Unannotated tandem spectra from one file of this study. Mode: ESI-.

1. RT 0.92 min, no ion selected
404.400 = 7; 417.000 = 7; 420.600 = 43; 435.000 = 29; 489.000 = 100

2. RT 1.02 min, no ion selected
430.200 = 100; 473.800 = 100; 801.200 = 33; 809.200 = 33; 825.600 = 67

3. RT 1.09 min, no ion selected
769.800 = 50; 788.200 = 50; 789.400 = 25; 791.000 = 25; 791.400 = 100; 791.800 = 25; 814.000 = 25; 814.700 = 25; 822.000 = 50; 825.800 = 25

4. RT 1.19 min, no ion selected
821.000 = 100; 833.000 = 100

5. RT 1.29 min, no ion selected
722.600 = 100

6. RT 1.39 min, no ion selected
751.200 = 100

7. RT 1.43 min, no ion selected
542.000 = 100; 854.200 = 100; 870.200 = 100

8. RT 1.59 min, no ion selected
815.600 = 100

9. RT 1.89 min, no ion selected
782.600 = 100; 844.800 = 100; 845.800 = 100

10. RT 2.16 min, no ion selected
570.000 = 100

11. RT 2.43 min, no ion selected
792.600 = 50; 793.700 = 50; 804.800 = 50; 806.800 = 50; 807.600 = 100; 811.800 = 50; 812.600 = 50; 813.800 = 50; 817.800 = 50; 819.000 = 50; 821.000 = 50; 821.600 = 100

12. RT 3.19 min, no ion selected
400.000 = 29; 403.200 = 100; 404.800 = 5; 405.200 = 5; 409.600 = 48; 433.800 = 10; 455.000 = 19; 574.000 = 5; 830.600 = 29

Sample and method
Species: Homo sapiens
MS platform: ABI Sciex 4000 QTrap
Sample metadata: time: 24 hours; treatment: BMS309403 (FABP4 inhibitor); material: cultured cells; dose: 50 uM; setting: in vitro culture; strain: MM.1S; method: direct infusion, QTrap 4000, MPIS
Project: MM.1S Myeloma tumor cells and tumors made by subcutaneously injecting 1M Luc+/GFP+ MM.1S cells treated with 50 μM BMS309403 and Vehicle (PBS with a matched concentration of 5% DMSO)
